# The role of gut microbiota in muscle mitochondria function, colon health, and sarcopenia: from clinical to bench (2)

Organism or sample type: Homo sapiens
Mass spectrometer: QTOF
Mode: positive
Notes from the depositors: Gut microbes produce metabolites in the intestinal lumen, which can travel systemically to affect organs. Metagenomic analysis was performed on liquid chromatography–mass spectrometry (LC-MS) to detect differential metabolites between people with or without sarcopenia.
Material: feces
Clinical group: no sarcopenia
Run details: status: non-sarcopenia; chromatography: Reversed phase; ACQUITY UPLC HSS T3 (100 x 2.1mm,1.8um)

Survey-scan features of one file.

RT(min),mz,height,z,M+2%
1.74,139.007,5.6e2,-,-
1.74,163.034,4.9e2,-,-
1.74,289.059,4.7e2,-,-
1.74,170.003,4.3e2,-,-
1.74,290.045,4.1e2,-,-
1.74,130.097,3.5e2,-,-
1.75,81.070,9.4e2,-,-
1.75,171.981,5.7e2,-,-
1.75,56.966,5.7e2,-,-
1.75,198.044,4.1e2,-,-
1.75,159.970,3.0e2,-,-
1.75,82.015,3.0e2,-,-
1.75,267.135,2.3e2,-,-
1.76,185.079,6.0e2,-,-
1.76,55.055,4.4e2,-,-
1.76,159.084,3.2e2,-,-
1.77,273.096,6.1e2,-,-
1.77,127.039,5.6e2,-,-
1.77,238.108,4.4e2,-,-
1.77,270.141,2.7e2,-,-
1.78,270.098,5.1e2,-,-
1.78,310.089,4.6e2,-,-
1.78,325.142,4.6e2,-,-
1.78,324.228,4.5e2,-,-
1.78,271.081,4.2e2,-,-
1.78,306.121,4.1e2,-,-
1.78,178.087,3.5e2,-,-
1.78,279.170,6.9e2,-,-
1.78,155.001,4.7e2,-,-
1.78,143.071,4.4e2,-,-
1.78,250.094,3.2e2,-,-
1.78,165.054,2.8e2,-,-
1.78,274.141,2.8e2,-,-
1.79,83.050,9.9e2,-,-
1.79,279.084,8.2e2,-,-
1.79,427.181,4.5e2,-,-
1.79,191.072,3.9e2,-,-
1.79,266.138,3.4e2,-,-
1.79,212.091,3.4e2,-,-
1.80,456.186,9.8e2,-,-
1.80,403.189,9.6e2,-,-
1.80,204.034,8.8e2,-,-
1.80,154.050,6.7e2,-,-
1.80,237.074,5.3e2,-,-
1.80,175.007,4.7e2,-,-
1.80,422.180,3.9e2,-,-
1.80,239.091,3.5e2,-,-
1.80,414.201,2.6e2,-,-
1.81,91.055,1.1e3,-,-
1.81,243.097,1.0e3,-,-
1.81,79.055,9.9e2,-,-
1.81,253.155,8.7e2,-,-
1.81,339.039,5.9e2,-,-
1.81,280.026,4.4e2,-,-
1.81,105.045,4.4e2,-,-
1.81,252.086,3.8e2,-,-
1.81,164.072,3.7e2,-,-
1.81,188.068,2.7e2,-,-
1.81,295.130,2.5e2,-,-
1.81,215.139,2.5e2,-,-
1.82,284.123,7.3e2,-,-
1.82,260.160,6.9e2,-,-
1.82,267.029,4.6e2,-,-
1.82,275.112,3.9e2,-,-
1.82,230.104,3.4e2,-,-
1.82,265.117,2.7e2,-,-
1.83,200.092,5.3e2,-,-
1.83,225.086,4.0e2,-,-
1.83,180.063,1.1e3,-,-
1.83,182.081,4.7e2,-,-
1.83,239.113,4.7e2,-,-
1.83,323.161,3.3e2,-,-
1.83,194.081,2.8e2,-,-
1.84,285.145,4.5e2,-,-
1.84,81.033,4.0e2,-,-
1.84,331.949,3.3e2,-,-
1.84,130.097,2.9e2,-,-
1.85,178.123,3.4e2,-,-
1.85,272.937,2.8e2,-,-
1.86,254.102,8.0e2,-,-
1.86,189.124,7.7e2,-,-
1.86,188.128,5.8e2,-,-
1.86,278.186,4.8e2,-,-
1.86,243.134,4.7e2,-,-
1.86,280.119,4.2e2,-,-
1.86,312.153,3.9e2,-,-
1.86,491.115,3.8e2,-,-
1.86,269.113,3.7e2,-,-
1.86,115.952,3.3e2,-,-
1.86,153.091,3.3e2,-,-
1.87,250.107,1.0e3,-,-
1.87,112.076,1.0e3,-,-
1.87,387.125,6.3e2,-,-
1.87,470.187,5.7e2,-,-
1.87,111.984,5.1e2,-,-
1.87,269.150,3.9e2,-,-
1.87,139.075,3.2e2,-,-
1.88,233.150,9.8e2,-,-
1.88,116.070,8.7e2,-,-
1.88,455.115,7.7e2,-,-
1.88,401.173,7.3e2,-,-
1.88,473.124,5.8e2,-,-
1.88,170.129,3.9e2,-,-
1.88,101.008,3.8e2,-,-
1.88,136.923,3.0e2,-,-
1.88,271.081,3.0e2,-,-
1.88,450.160,7.4e2,-,-
1.88,169.097,7.2e2,-,-
1.88,256.128,7.0e2,-,-
1.88,109.028,6.3e2,-,-
1.88,261.144,4.2e2,-,-
1.88,255.132,3.0e2,-,-
1.88,352.139,2.6e2,-,-
1.89,306.120,9.8e2,-,-
1.89,327.046,4.5e2,-,-
1.89,253.069,3.0e2,-,-
1.89,471.089,2.7e2,-,-
1.90,268.128,1.1e3,-,-
1.90,210.121,1.0e3,-,-
1.90,409.196,9.8e2,-,-
1.90,115.087,7.1e2,-,-
1.90,81.070,4.9e2,-,-
1.90,227.023,4.0e2,-,-
1.90,290.123,3.9e2,-,-
1.90,209.102,3.3e2,-,-
1.90,236.095,3.2e2,-,-
1.91,382.149,9.9e2,-,-
1.91,440.175,6.7e2,-,-
1.91,461.104,3.7e2,-,-
1.92,281.149,6.6e2,-,-
1.92,288.121,3.7e2,-,-
1.92,330.163,2.9e2,-,-
1.93,153.979,3.9e2,-,-
1.93,354.155,5.6e2,-,-
1.94,176.070,4.2e2,-,-
1.94,390.653,3.9e2,-,-
1.95,182.066,9.4e2,-,-
1.95,250.144,7.6e2,-,-
1.95,213.008,6.9e2,-,-
1.95,372.097,5.0e2,-,-
1.95,237.123,4.9e2,-,-
1.95,200.092,4.9e2,-,-
1.95,72.045,4.4e2,-,-
1.95,222.074,4.3e2,-,-
1.95,282.137,3.5e2,-,-
1.95,104.993,3.0e2,-,-
1.96,281.137,8.4e2,-,-
1.96,201.018,8.2e2,-,-
1.96,282.192,6.6e2,-,-
1.96,138.023,5.7e2,-,-
1.96,280.047,5.3e2,-,-
1.96,312.076,4.7e2,-,-
1.96,300.087,4.2e2,-,-
1.96,295.011,3.9e2,-,-
1.97,252.123,5.1e2,-,-
1.97,284.121,5.0e2,-,-
1.97,251.089,3.8e2,-,-
1.98,69.516,9.7e2,-,-
1.98,242.113,9.3e2,-,-
1.98,252.084,7.4e2,-,-
1.98,112.991,5.1e2,-,-
1.98,55.055,3.7e2,-,-
1.98,445.130,1.0e3,-,-
1.99,255.084,9.3e2,-,-
1.99,152.071,6.6e2,-,-
1.99,304.164,4.4e2,-,-
1.99,289.939,2.7e2,-,-
2.00,296.150,9.5e2,-,-
2.00,289.123,6.3e2,-,-
2.01,279.135,4.6e2,-,-
2.01,91.055,3.8e2,-,-
2.01,285.095,3.3e2,-,-
2.02,222.123,4.9e2,-,-
2.02,335.123,4.6e2,-,-
2.02,297.150,3.3e2,-,-
2.02,323.159,3.2e2,-,-
2.02,115.952,3.1e2,-,-
2.03,160.097,8.2e2,-,-
2.03,170.997,6.8e2,-,-
2.03,501.157,5.9e2,-,-
2.03,327.047,4.8e2,-,-
2.03,254.139,3.2e2,-,-
2.03,306.119,8.7e2,-,-
2.03,270.144,6.2e2,-,-
2.03,250.108,6.0e2,-,-
2.03,470.187,4.6e2,-,-
2.03,221.092,4.5e2,-,-
2.03,243.135,4.4e2,-,-
2.03,277.191,4.1e2,-,-
2.03,380.134,4.1e2,-,-
2.03,253.155,3.3e2,-,-
2.04,254.113,9.1e2,-,-
2.04,393.202,4.0e2,-,-
2.04,491.114,3.4e2,-,-
2.04,130.097,2.8e2,-,-
2.05,235.108,5.1e2,-,-
2.05,357.115,5.1e2,-,-
2.05,261.143,4.9e2,-,-
2.05,136.062,2.2e2,-,-
2.06,196.097,7.8e2,-,-
